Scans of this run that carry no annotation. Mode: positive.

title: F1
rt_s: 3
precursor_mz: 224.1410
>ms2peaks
165.0553 <999>; 93.0706 <331>; 121.0653 <273>; 166.0594 <115>; 79.0561 <89>; 167.9140 <66>; 97.9692 <64>; 119.0506 <61>;
101.9486 <53>; 141.9578 <48>; 60.0810 <44>; 94.0743 <31>

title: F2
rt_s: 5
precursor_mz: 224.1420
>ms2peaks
165.0554 <999>; 93.0705 <335>; 121.0657 <269>; 166.0599 <77>; 97.9684 <68>; 79.0545 <67>; 101.9497 <67>; 167.9140 <48>;
58.0642 <44>; 141.9599 <38>; 122.0675 <36>; 91.0545 <33>; 141.9367 <32>; 165.9093 <32>

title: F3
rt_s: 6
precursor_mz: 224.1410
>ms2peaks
165.0550 <999>; 121.0654 <366>; 93.0706 <324>; 166.0595 <90>; 101.9493 <84>; 97.9688 <76>; 167.9128 <73>; 141.9597 <58>;
79.0546 <54>; 94.0716 <43>; 58.0654 <37>; 119.0482 <37>; 190.9374 <34>; 182.9624 <31>

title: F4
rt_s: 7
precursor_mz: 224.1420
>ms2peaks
165.0554 <999>; 93.0706 <359>; 121.0651 <280>; 97.9688 <105>; 101.9502 <83>; 79.0537 <82>; 166.0591 <76>; 167.9102 <75>;
119.0499 <59>; 122.0695 <47>; 165.9126 <34>; 58.0646 <34>; 141.9573 <33>; 138.9699 <30>

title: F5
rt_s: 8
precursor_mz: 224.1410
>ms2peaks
165.0554 <999>; 121.0659 <320>; 93.0703 <274>; 97.9696 <111>; 166.0585 <86>; 79.0542 <71>; 167.9124 <56>; 101.9489 <55>;
182.9630 <45>; 119.0507 <35>; 165.9111 <31>; 153.9172 <31>

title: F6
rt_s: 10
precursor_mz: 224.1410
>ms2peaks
165.0549 <999>; 93.0706 <423>; 121.0649 <342>; 97.9690 <117>; 166.0593 <110>; 79.0542 <102>; 167.9150 <69>; 101.9512 <67>;
141.9580 <58>; 122.0677 <50>; 94.0730 <46>; 91.0554 <38>; 149.9046 <33>; 182.9610 <31>

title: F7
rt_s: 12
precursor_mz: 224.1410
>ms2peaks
165.0548 <999>; 93.0695 <289>; 121.0650 <265>; 166.0589 <114>; 97.9689 <92>; 79.0543 <92>; 101.9503 <73>; 167.9123 <64>;
141.9621 <56>; 94.0747 <41>; 122.0684 <33>

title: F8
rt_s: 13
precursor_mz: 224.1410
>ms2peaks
165.0558 <999>; 93.0701 <316>; 121.0650 <301>; 97.9696 <136>; 101.9507 <118>; 141.9602 <93>; 79.0545 <80>; 167.9143 <58>;
138.9722 <51>; 58.0649 <49>; 166.0622 <47>; 119.0516 <38>; 94.0738 <38>; 166.0468 <35>; 182.9629 <32>

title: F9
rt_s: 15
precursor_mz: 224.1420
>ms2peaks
165.0546 <999>; 121.0655 <323>; 93.0707 <317>; 79.0539 <91>; 97.9693 <88>; 101.9504 <82>; 167.9145 <81>; 166.0580 <70>;
141.9589 <56>; 91.0556 <41>; 141.9355 <38>; 182.9604 <38>; 58.0647 <34>; 137.9662 <33>; 119.0496 <33>

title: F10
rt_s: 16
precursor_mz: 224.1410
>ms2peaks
165.0550 <999>; 93.0703 <304>; 121.0654 <242>; 97.9690 <111>; 166.0585 <100>; 101.9500 <80>; 79.0545 <47>; 167.9114 <45>;
119.0485 <38>; 141.9588 <36>; 137.9680 <34>; 165.9143 <30>

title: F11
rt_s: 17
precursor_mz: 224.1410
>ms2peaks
165.0554 <999>; 121.0652 <304>; 93.0700 <250>; 166.0574 <108>; 97.9677 <97>; 79.0553 <82>; 101.9513 <82>; 137.9657 <54>;
119.0488 <53>; 167.9111 <49>; 141.9580 <42>; 122.0628 <32>

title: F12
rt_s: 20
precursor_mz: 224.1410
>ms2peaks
165.0552 <999>; 93.0696 <325>; 121.0653 <275>; 97.9684 <117>; 101.9503 <99>; 166.0586 <92>; 79.0539 <76>; 167.9123 <61>;
91.0541 <49>; 119.0490 <48>; 137.9658 <45>; 141.9617 <44>; 165.9104 <40>; 60.0792 <34>; 122.0680 <31>; 94.0755 <31>

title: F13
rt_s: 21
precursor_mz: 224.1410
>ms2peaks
165.0548 <999>; 93.0704 <299>; 121.0648 <289>; 166.0593 <110>; 97.9684 <100>; 79.0554 <94>; 119.0505 <54>; 101.9510 <50>;
141.9605 <45>; 60.0826 <45>; 182.9646 <44>; 167.9100 <44>; 138.9714 <35>; 58.0658 <34>; 122.0698 <33>; 165.9133 <32>;
190.9321 <31>

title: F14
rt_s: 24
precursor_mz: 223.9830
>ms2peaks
165.0556 <999>; 93.0702 <333>; 121.0652 <317>; 166.9592 <184>; 166.0585 <127>; 101.9506 <120>; 97.9691 <100>; 79.0529 <86>;
163.9792 <65>; 120.9541 <65>; 182.9016 <56>; 141.9600 <52>; 167.9601 <47>; 58.0640 <43>; 138.9626 <38>; 119.0508 <37>;
182.9554 <30>

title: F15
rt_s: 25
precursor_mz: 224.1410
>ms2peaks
165.0552 <999>; 93.0695 <326>; 121.0648 <269>; 166.0591 <100>; 79.0549 <99>; 166.9596 <40>; 58.0656 <34>

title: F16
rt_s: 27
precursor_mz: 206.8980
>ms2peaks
190.1078 <999>; 172.0967 <206>; 191.1120 <80>; 58.0655 <43>; 124.0771 <34>; 203.0408 <31>

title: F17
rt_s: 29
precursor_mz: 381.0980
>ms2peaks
219.0267 <999>; 201.0175 <905>; 193.0687 <377>; 111.0448 <236>; 147.0659 <195>; 321.9999 <163>; 204.0892 <158>

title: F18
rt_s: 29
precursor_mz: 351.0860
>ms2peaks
269.1122 <999>; 317.1329 <809>; 208.0608 <593>; 174.0757 <537>; 245.0484 <414>; 256.0840 <343>; 335.1447 <335>; 270.1195 <317>;
238.0703 <246>; 111.0450 <244>; 127.0393 <237>; 85.0305 <209>; 299.1175 <188>; 163.0441 <184>; 183.0501 <181>; 130.0878 <179>;
274.0893 <168>; 263.0624 <164>; 188.0920 <162>; 192.0579 <159>; 138.0305 <147>; 281.1167 <143>; 130.0550 <142>; 145.0513 <136>;
318.1304 <133>; 246.0635 <130>; 97.0285 <112>; 335.0829 <111>

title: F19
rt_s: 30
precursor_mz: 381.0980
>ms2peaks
219.0286 <999>; 201.0171 <940>; 270.9708 <435>; 297.1487 <258>; 317.0680 <258>; 221.0923 <236>; 201.9566 <211>; 150.9494 <208>;
306.9969 <187>; 238.0805 <179>; 288.9762 <179>; 364.1216 <164>; 288.9906 <161>; 347.1216 <152>; 226.9793 <150>; 323.0255 <136>;
337.1693 <132>; 203.0846 <125>; 252.8258 <118>; 287.0742 <116>; 268.9742 <115>; 263.0996 <109>; 175.1122 <108>

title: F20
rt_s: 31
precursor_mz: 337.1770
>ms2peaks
301.1401 <999>; 253.1190 <853>; 158.0820 <636>; 208.0608 <555>; 256.0821 <267>; 238.0713 <241>; 319.1507 <173>; 283.1291 <153>;
302.1426 <151>; 114.0920 <139>; 254.1216 <135>; 175.1084 <113>; 265.1187 <99>; 194.0817 <88>; 226.0712 <77>; 221.1296 <72>;
209.0642 <70>; 111.0446 <68>; 255.1323 <64>; 185.0930 <64>; 187.1078 <62>; 130.0498 <61>; 97.0286 <58>; 159.0848 <56>;
237.1238 <54>; 112.0760 <51>; 176.0708 <45>; 212.0911 <45>

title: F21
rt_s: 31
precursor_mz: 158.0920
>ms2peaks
111.0920 <999>; 130.0867 <908>; 85.0290 <536>; 107.0004 <390>; 116.0063 <300>; 72.0447 <205>; 97.9960 <203>; 130.0505 <185>;
84.0451 <172>; 112.0764 <139>; 112.0950 <118>; 114.0550 <93>; 96.0820 <93>; 86.0036 <74>; 69.0336 <72>; 87.0449 <72>;
140.0700 <66>; 102.0548 <62>; 76.9990 <61>; 107.9986 <57>; 131.0895 <51>; 114.0912 <43>; 108.9960 <42>; 79.0223 <40>;
142.0865 <39>

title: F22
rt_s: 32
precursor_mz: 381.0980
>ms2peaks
219.0269 <999>; 201.0164 <640>; 306.9906 <332>; 270.9714 <263>; 150.9524 <231>; 153.0242 <183>; 302.9607 <173>; 221.0303 <151>;
203.0232 <148>; 226.9822 <147>; 153.0137 <145>; 201.9581 <122>; 182.9680 <121>; 277.0209 <119>

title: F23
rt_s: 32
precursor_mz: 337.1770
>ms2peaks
301.1400 <999>; 253.1182 <924>; 158.0820 <690>; 208.0610 <577>; 238.0720 <249>; 256.0821 <221>; 302.1418 <197>; 319.1503 <171>;
283.1292 <149>; 114.0922 <148>; 175.1085 <133>; 254.1223 <130>; 226.0715 <88>; 265.1178 <86>; 221.1317 <82>; 255.1303 <79>;
194.0818 <78>; 97.0285 <77>; 187.1074 <75>; 111.0445 <73>; 130.0506 <72>; 237.1228 <70>; 112.0768 <65>; 209.0660 <63>;
185.0944 <63>; 159.0851 <60>; 172.0978 <54>; 164.0724 <50>

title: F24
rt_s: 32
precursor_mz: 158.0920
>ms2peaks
107.0010 <999>; 116.0062 <759>; 97.9952 <617>; 111.0919 <271>; 86.0039 <256>; 130.0869 <209>; 76.9985 <188>; 85.0288 <156>;
79.0218 <112>; 67.9926 <103>; 107.9995 <97>; 117.0043 <75>; 96.0823 <68>; 137.0004 <66>; 99.9906 <65>; 108.9976 <65>;
72.0456 <61>; 98.9849 <61>; 98.9954 <60>; 84.0422 <59>; 130.0515 <54>; 112.0760 <44>; 112.0940 <42>; 105.9826 <39>;
114.0541 <39>; 102.0548 <37>; 114.0903 <34>; 90.9863 <34>

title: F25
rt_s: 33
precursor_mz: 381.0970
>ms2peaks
201.0166 <999>; 219.0285 <723>; 306.9945 <518>; 288.9827 <429>; 197.0376 <377>; 226.9819 <376>; 265.0276 <361>; 191.0385 <352>;
344.0691 <297>; 304.9673 <281>; 218.9718 <264>; 270.9811 <250>; 270.9671 <217>; 188.0301 <210>; 153.0206 <208>; 302.9525 <208>;
366.1436 <193>; 221.0411 <191>; 287.0659 <185>; 198.9504 <177>; 273.0375 <168>; 305.0049 <167>; 201.0363 <165>; 150.9551 <164>;
201.9526 <161>; 266.9720 <160>; 79.0238 <155>; 204.0181 <154>

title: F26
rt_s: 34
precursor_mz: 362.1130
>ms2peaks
203.0527 <999>; 185.0425 <507>; 191.0392 <358>; 200.0443 <264>; 281.0696 <157>; 182.0334 <87>; 261.0279 <82>; 272.0661 <78>;
85.0289 <72>; 279.0398 <70>; 127.0396 <62>; 204.0552 <47>; 153.0184 <42>; 263.0537 <35>; 291.0359 <34>; 145.0507 <32>

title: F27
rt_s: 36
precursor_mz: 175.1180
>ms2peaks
107.0005 <999>; 116.0062 <918>; 97.9943 <612>; 158.0805 <472>; 129.1021 <216>; 137.0019 <197>; 84.0454 <165>; 134.9585 <149>;
107.9973 <131>; 128.0715 <100>; 76.9989 <94>; 112.0765 <90>; 130.0490 <90>; 86.0041 <72>; 79.0225 <52>; 99.9896 <50>;
159.0857 <43>; 67.9933 <40>; 118.0888 <36>; 133.9289 <36>; 130.0864 <34>; 114.0561 <33>; 130.0563 <31>; 135.9514 <30>

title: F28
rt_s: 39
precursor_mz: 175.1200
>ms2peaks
107.0009 <999>; 116.0050 <839>; 97.9940 <607>; 158.0818 <342>; 134.9567 <221>; 137.0014 <221>; 76.9977 <149>; 84.0444 <141>;
86.0044 <141>; 117.0023 <103>; 129.1040 <91>; 108.0004 <90>; 134.9827 <67>; 98.9908 <67>; 79.0211 <67>; 108.9929 <66>;
130.0522 <64>; 159.0824 <61>; 138.0009 <61>; 146.0069 <58>; 149.0245 <47>; 116.9648 <46>; 112.0756 <45>; 67.9936 <43>;
158.9611 <41>; 89.9774 <35>; 128.0724 <34>; 135.9491 <33>

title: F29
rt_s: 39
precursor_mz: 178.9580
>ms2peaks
139.0000 <999>; 97.9691 <925>; 107.0006 <912>; 116.0066 <854>; 134.9564 <511>; 97.9953 <385>; 141.9600 <301>; 120.9912 <270>;
98.9605 <207>; 86.0034 <202>; 108.9965 <132>; 107.9993 <131>; 84.9610 <127>; 140.0060 <121>; 100.9346 <119>; 140.9971 <108>;
141.0067 <106>; 76.9969 <102>; 113.9635 <99>; 117.0042 <89>; 140.9443 <67>; 79.0222 <65>; 95.9723 <58>; 90.9783 <55>;
78.9965 <51>; 137.9433 <44>; 139.9558 <44>; 98.9931 <43>

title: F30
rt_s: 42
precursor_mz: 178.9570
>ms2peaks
97.9690 <999>; 116.0055 <658>; 134.9562 <618>; 139.0003 <577>; 107.0003 <477>; 141.9590 <371>; 97.9937 <292>; 120.9884 <161>;
107.9963 <116>; 108.9954 <115>; 100.9327 <108>; 141.0030 <105>; 117.0048 <105>; 84.9611 <88>; 86.0041 <80>; 95.9730 <73>;
107.0090 <70>; 98.9904 <69>; 76.9961 <67>; 157.0138 <60>; 140.9455 <57>; 137.0023 <56>; 56.9408 <51>; 113.9638 <50>;
108.0047 <50>; 61.0102 <50>; 118.9325 <44>; 163.0002 <43>

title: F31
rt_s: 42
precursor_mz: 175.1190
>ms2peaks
158.0819 <999>; 84.0448 <326>; 129.1027 <227>; 130.0503 <170>; 159.0850 <94>; 107.0007 <86>; 116.0058 <62>; 97.9952 <48>;
130.0855 <36>

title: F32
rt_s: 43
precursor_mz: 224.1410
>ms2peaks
165.0553 <999>; 93.0703 <308>; 121.0650 <292>; 166.0585 <118>; 79.0549 <73>; 165.0201 <47>; 164.0741 <46>; 148.9554 <44>;
84.0817 <44>; 119.0491 <40>; 58.0658 <37>; 146.9966 <35>; 97.0279 <35>

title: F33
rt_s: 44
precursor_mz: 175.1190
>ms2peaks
158.0818 <999>; 84.0450 <340>; 129.1028 <250>; 130.0508 <170>; 107.0010 <131>; 159.0846 <101>; 116.0064 <98>; 97.9945 <83>;
130.0876 <48>; 137.0034 <33>

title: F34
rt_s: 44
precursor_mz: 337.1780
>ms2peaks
301.1401 <999>; 253.1187 <830>; 158.0819 <677>; 208.0609 <555>; 256.0815 <231>; 238.0716 <229>; 319.1495 <171>; 302.1423 <166>;
114.0917 <137>; 254.1222 <131>; 175.1070 <118>; 283.1291 <114>; 194.0814 <103>; 265.1187 <103>; 221.1281 <82>; 226.0706 <71>;
111.0454 <67>; 255.1303 <63>; 209.0638 <61>; 261.9800 <60>; 176.0711 <58>; 185.0925 <57>; 130.0510 <56>; 187.1085 <50>;
164.0707 <49>; 112.0767 <49>; 159.0851 <49>; 237.1242 <47>

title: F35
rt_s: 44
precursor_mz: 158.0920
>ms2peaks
107.0004 <999>; 116.0060 <833>; 97.9951 <479>; 86.0051 <233>; 76.9979 <213>; 130.0870 <190>; 107.9985 <131>; 111.0944 <108>;
79.0220 <101>; 85.0279 <88>; 117.0029 <72>; 97.9676 <70>; 126.0673 <66>; 108.9968 <65>; 98.9904 <61>; 67.9930 <60>;
99.9915 <50>; 114.9857 <48>; 105.9815 <47>; 137.0009 <42>; 84.0437 <40>; 72.0457 <40>; 58.9862 <39>; 144.9876 <31>;
139.0048 <31>; 87.0454 <30>

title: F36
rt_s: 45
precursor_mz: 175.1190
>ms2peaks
158.0817 <999>; 107.0000 <794>; 116.0060 <563>; 97.9948 <318>; 84.0446 <293>; 129.1026 <230>; 86.0037 <178>; 130.0503 <148>;
137.0022 <121>; 159.0826 <119>; 134.9576 <111>; 76.9982 <99>; 117.0049 <76>; 107.9988 <67>; 130.0846 <60>; 134.0825 <57>;
79.0227 <54>; 146.0093 <49>; 130.0962 <37>; 134.9794 <34>; 96.9605 <33>; 116.9724 <31>

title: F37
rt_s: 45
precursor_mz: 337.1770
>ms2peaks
301.1388 <999>; 253.1179 <855>; 158.0815 <636>; 208.0619 <521>; 238.0714 <272>; 256.0811 <263>; 179.9642 <205>; 302.1436 <176>;
319.1504 <159>; 114.0923 <149>; 175.1085 <149>; 254.1179 <135>; 283.1271 <124>; 221.1275 <94>; 194.0802 <93>; 261.9828 <73>;
159.0868 <72>; 226.0715 <69>; 130.0514 <67>; 185.0906 <64>; 97.0281 <59>; 258.9649 <56>; 112.0760 <56>; 257.9740 <55>;
213.9166 <53>; 255.1349 <52>; 142.0506 <52>; 81.0335 <51>

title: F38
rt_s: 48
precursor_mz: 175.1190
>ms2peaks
107.0005 <999>; 116.0057 <671>; 97.9940 <592>; 158.0813 <502>; 137.0030 <244>; 134.9566 <192>; 129.1018 <145>; 84.0441 <121>;
86.0035 <112>; 76.9969 <99>; 107.9982 <87>; 117.0041 <83>; 158.9618 <79>; 118.0866 <57>; 138.0047 <51>; 149.0248 <48>;
96.9594 <46>; 107.9877 <44>; 130.0882 <42>; 159.0839 <36>; 67.9951 <35>; 117.9371 <32>; 130.0516 <32>

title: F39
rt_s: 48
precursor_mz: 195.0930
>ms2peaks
138.0665 <999>; 133.9489 <323>; 118.9250 <176>; 134.9554 <171>; 113.9643 <134>; 139.0690 <95>; 136.9304 <71>; 156.9795 <56>;
114.9486 <55>; 72.9369 <55>; 110.0710 <44>; 115.9366 <43>; 171.0882 <41>; 135.0462 <39>; 79.0216 <37>; 113.9399 <31>;
155.9747 <30>

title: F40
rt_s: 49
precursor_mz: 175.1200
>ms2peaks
107.0008 <999>; 116.0062 <809>; 97.9951 <480>; 158.0811 <305>; 134.9560 <267>; 86.0036 <202>; 117.9365 <160>; 137.0031 <156>;
84.0440 <153>; 117.0065 <126>; 76.9982 <122>; 96.9611 <104>; 158.9588 <87>; 129.1053 <77>; 79.0213 <74>; 138.0029 <68>;
67.9920 <63>; 107.9972 <57>; 130.0856 <53>; 118.0842 <48>; 108.9957 <41>; 130.0517 <36>; 135.0500 <34>; 133.9490 <33>;
116.9739 <33>; 90.9871 <31>; 137.9651 <31>; 142.9938 <31>

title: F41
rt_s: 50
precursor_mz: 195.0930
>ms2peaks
138.0664 <999>; 133.9485 <544>; 118.9253 <343>; 134.9558 <281>; 113.9645 <147>; 139.0708 <95>; 135.0486 <80>; 136.9304 <79>;
171.0864 <70>; 115.9375 <68>; 72.9377 <68>; 110.0716 <59>; 100.9122 <37>; 79.0221 <37>; 116.9896 <33>; 135.9436 <33>

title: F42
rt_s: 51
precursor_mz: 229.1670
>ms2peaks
150.9519 <999>; 142.0873 <273>; 169.9067 <174>; 180.9442 <125>; 210.9544 <89>; 152.9468 <87>; 170.0819 <86>; 191.9407 <76>;
132.9397 <68>; 136.9311 <63>; 189.9395 <54>; 70.0645 <49>; 212.9067 <47>; 124.0759 <47>; 150.9122 <46>; 151.9539 <41>;
158.0795 <37>; 61.0101 <35>; 134.9569 <35>; 182.9475 <32>

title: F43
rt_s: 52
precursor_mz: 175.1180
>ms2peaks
107.0014 <999>; 116.0061 <600>; 97.9950 <378>; 137.0038 <287>; 134.9555 <230>; 158.0808 <224>; 84.0459 <162>; 86.0038 <136>;
96.9618 <135>; 76.9978 <120>; 117.9346 <108>; 158.9597 <89>; 147.0447 <80>; 107.9989 <76>; 130.0478 <68>; 116.9724 <67>;
79.0205 <66>; 108.9923 <60>; 146.0064 <58>; 134.9819 <57>; 98.9924 <51>; 67.9942 <46>; 149.0209 <45>; 112.0782 <42>;
137.9977 <42>; 135.9518 <39>; 136.9579 <39>; 61.0086 <37>

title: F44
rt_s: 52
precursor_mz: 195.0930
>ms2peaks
138.0666 <999>; 133.9487 <447>; 118.9257 <324>; 134.9559 <299>; 113.9631 <126>; 135.0435 <98>; 136.9330 <96>; 115.9387 <60>;
72.9379 <58>; 139.0677 <49>; 110.0711 <43>; 114.9471 <39>; 100.9122 <36>; 150.9982 <33>; 107.0005 <31>

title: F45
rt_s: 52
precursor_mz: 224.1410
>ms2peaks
165.0553 <999>; 93.0705 <388>; 121.0642 <302>; 153.9128 <120>; 79.0539 <91>; 166.0585 <90>; 146.9970 <71>; 148.9547 <68>;
97.9687 <67>; 58.0655 <60>; 60.0806 <57>; 153.0190 <56>; 101.9500 <54>; 145.9406 <51>; 150.9532 <50>; 142.9477 <47>;
134.9538 <47>; 133.9498 <39>; 91.0539 <39>; 182.9621 <38>; 119.0547 <35>; 178.9496 <34>; 122.0709 <32>; 168.9453 <32>

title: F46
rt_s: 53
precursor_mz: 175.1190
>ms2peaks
107.0002 <999>; 116.0062 <947>; 97.9954 <399>; 158.0815 <391>; 134.9563 <296>; 137.0018 <294>; 96.9606 <165>; 117.9326 <160>;
117.0048 <156>; 84.0449 <131>; 76.9987 <123>; 158.9595 <101>; 86.0036 <91>; 79.0217 <90>; 159.0854 <78>; 107.9974 <78>;
149.0208 <74>; 135.9449 <73>; 115.9413 <72>; 98.9925 <70>; 130.0519 <60>; 133.9280 <57>; 98.9554 <50>; 116.9746 <44>;
134.9787 <44>; 129.1031 <42>; 133.9438 <40>; 130.0854 <40>

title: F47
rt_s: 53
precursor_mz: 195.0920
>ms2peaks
195.0883 <999>; 138.0667 <313>; 133.9487 <156>; 118.9264 <90>; 134.9560 <87>; 113.9647 <41>; 135.0439 <29>; 110.0725 <28>;
136.9316 <27>; 139.0678 <25>; 115.9372 <23>; 72.9362 <20>; 114.9470 <13>; 135.9429 <10>

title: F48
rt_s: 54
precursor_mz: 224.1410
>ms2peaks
165.0546 <999>; 93.0707 <302>; 121.0653 <176>; 166.0571 <110>; 79.0545 <105>; 153.9120 <79>; 97.9687 <72>; 148.9576 <54>;
150.9536 <52>; 165.9109 <48>; 58.0640 <46>; 101.9518 <40>; 134.9562 <37>; 136.9328 <35>; 133.9566 <30>

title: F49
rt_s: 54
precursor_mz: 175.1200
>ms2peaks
107.0003 <999>; 116.0063 <723>; 97.9952 <561>; 134.9568 <327>; 158.0815 <237>; 137.0022 <203>; 117.9338 <178>; 158.9612 <125>;
84.0454 <110>; 130.0848 <92>; 147.0453 <90>; 86.0034 <85>; 159.0889 <80>; 76.9954 <75>; 108.9978 <75>; 130.0556 <71>;
77.0022 <70>; 129.1001 <65>; 98.9941 <63>; 117.0038 <62>; 96.9617 <61>; 133.9529 <58>; 149.0300 <56>; 116.9709 <55>;
132.9388 <51>; 118.0870 <49>; 108.0035 <47>; 72.9388 <46>

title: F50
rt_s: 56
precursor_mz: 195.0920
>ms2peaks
195.0883 <999>; 138.0673 <348>; 133.9499 <120>; 118.9255 <80>; 113.9645 <72>; 134.9567 <70>; 135.0451 <31>; 139.0704 <29>;
115.9392 <29>; 72.9373 <26>; 110.0724 <22>; 136.9332 <17>; 134.9457 <15>

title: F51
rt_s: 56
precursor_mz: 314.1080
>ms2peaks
136.0623 <999>; 97.0288 <360>; 137.0650 <72>; 296.0825 <71>; 179.0386 <49>; 164.0573 <47>; 178.0719 <35>; 143.0163 <34>

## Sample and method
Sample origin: Camellia sinensis
Material: green tea
Dataset: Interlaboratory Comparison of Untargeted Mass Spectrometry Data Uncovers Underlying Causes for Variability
